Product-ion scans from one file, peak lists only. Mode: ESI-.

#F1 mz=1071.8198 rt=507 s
671.4667		10000

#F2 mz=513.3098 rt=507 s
96.9603		1613
513.3105		10000

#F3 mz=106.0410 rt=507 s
65.0142		1383
106.0411		10000

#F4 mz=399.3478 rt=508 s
399.3479		10000

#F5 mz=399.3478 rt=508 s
72.9929		1133
399.3483		10000

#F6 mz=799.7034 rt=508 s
399.3482		10000

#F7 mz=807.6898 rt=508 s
806.6926		2390
807.6900		10000

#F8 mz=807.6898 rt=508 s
100.0089		190
101.0053		1440
337.3486		112
425.3453		150
807.6915		10000

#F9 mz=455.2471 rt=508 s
355.3218		10000
356.3252		2372
357.3283		352
455.2471		2383

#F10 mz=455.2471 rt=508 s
99.9258		835
115.9208		10000
116.9286		380
437.2734		1058
455.2480		696

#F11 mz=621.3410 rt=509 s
621.3412		10000

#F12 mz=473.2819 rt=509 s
267.1157		3838
473.2826		10000

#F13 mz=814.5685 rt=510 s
768.5637		10000

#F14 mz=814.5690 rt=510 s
78.9589		10000
768.5648		7471

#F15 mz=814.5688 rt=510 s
89.0244		1243
768.5643		10000

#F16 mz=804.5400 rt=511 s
59.0135		439
89.0244		765
588.5001		473
768.5645		2932
804.5414		10000

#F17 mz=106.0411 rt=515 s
106.0411		10000

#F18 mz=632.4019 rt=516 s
632.4024		10000

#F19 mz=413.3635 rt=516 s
72.9930		1301
413.3638		10000

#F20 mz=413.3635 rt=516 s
413.3656		10000

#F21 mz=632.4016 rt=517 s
632.4016		10000

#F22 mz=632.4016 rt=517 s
59.0135		539
71.0136		503
89.0243		501
101.0245		428
253.2538		390
632.4017		10000

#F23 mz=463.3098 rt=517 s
179.0385		10000

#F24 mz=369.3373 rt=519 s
369.3372		10000

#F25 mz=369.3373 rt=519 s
323.3320		3040
369.3375		10000

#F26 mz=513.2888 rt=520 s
513.2887		10000

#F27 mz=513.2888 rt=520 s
115.9208		10000
469.2992		445
513.2892		1079

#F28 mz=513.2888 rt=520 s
115.9208		10000
513.2888		1821

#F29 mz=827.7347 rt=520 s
413.3638		10000

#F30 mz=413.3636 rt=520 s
413.3636		10000

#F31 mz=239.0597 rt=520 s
223.0286		10000

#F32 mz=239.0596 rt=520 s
223.0284		10000

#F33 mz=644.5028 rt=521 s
644.5040		10000

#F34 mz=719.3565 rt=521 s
645.4053		3262
647.4048		3264
681.3818		2974
683.3805		10000
719.3511		8926

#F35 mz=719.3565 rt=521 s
645.4053		3608
647.4045		3745
681.3821		3306
683.3799		10000
719.3543		9844

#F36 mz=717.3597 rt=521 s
609.4294		1120
645.4059		5254
681.3824		8535
717.3584		10000

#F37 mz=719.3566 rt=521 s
645.4054		2457
647.4052		2323
681.3820		2622
683.3806		7783
719.3494		10000

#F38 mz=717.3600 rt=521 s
717.3600		10000

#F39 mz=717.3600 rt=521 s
609.4295		1049
645.4058		5078
681.3821		8154
717.3570		10000

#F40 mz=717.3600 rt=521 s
609.4290		1156
645.4059		4341
681.3823		9751
717.3569		10000

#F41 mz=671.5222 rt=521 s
670.5276		1554
671.5223		10000

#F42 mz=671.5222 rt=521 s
61.9881		10000
625.5248		249
671.5267		660

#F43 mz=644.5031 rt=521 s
644.5030		10000

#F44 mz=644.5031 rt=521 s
608.5267		1409
644.5043		10000

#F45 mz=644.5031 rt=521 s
608.5262		1584
644.5035		10000

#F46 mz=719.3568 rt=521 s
645.4051		3416
647.4044		3638
681.3817		2874
683.3808		8657
719.3559		10000

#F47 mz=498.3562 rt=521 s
498.3558		10000

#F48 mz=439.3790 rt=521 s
72.9930		1234
439.3794		10000

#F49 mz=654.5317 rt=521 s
654.5318		10000

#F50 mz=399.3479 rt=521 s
72.9929		2747
399.3482		10000

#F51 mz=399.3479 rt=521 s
72.9930		2795
399.3485		10000

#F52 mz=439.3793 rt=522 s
72.9930		2452
439.3797		10000

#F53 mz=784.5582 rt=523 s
784.5585		10000

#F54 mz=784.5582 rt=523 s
61.9880		10000
89.0244		1150
738.5538		5986

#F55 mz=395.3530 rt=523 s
395.3529		10000

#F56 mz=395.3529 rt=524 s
349.3475		2925
395.3531		10000

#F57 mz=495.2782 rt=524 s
495.2782		10000

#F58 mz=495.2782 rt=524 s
115.9207		10000
495.2786		2346

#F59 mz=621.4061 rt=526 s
621.4062		10000

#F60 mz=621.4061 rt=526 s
585.4295		9580
621.4034		10000

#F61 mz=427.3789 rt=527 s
427.3795		10000

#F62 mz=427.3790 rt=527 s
427.3796		10000

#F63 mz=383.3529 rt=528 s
337.3477		2554
383.3533		10000

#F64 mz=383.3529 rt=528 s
337.3477		2888
383.3531		10000

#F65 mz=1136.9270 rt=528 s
383.3533		10000

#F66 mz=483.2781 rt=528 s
483.2781		10000

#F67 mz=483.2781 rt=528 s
115.9208		10000
483.2788		1881

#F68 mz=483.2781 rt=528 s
115.9209		10000
483.2789		1696

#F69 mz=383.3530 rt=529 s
383.3530		10000

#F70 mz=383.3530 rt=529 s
337.3480		2800
383.3535		10000

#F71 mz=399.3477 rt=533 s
395.3524		350
399.3477		10000

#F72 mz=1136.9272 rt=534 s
1136.9269		10000

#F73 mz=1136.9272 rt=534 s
337.3479		2715
383.3535		10000
752.5693		1964
1136.9286		2771

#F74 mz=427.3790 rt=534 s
427.3789		10000
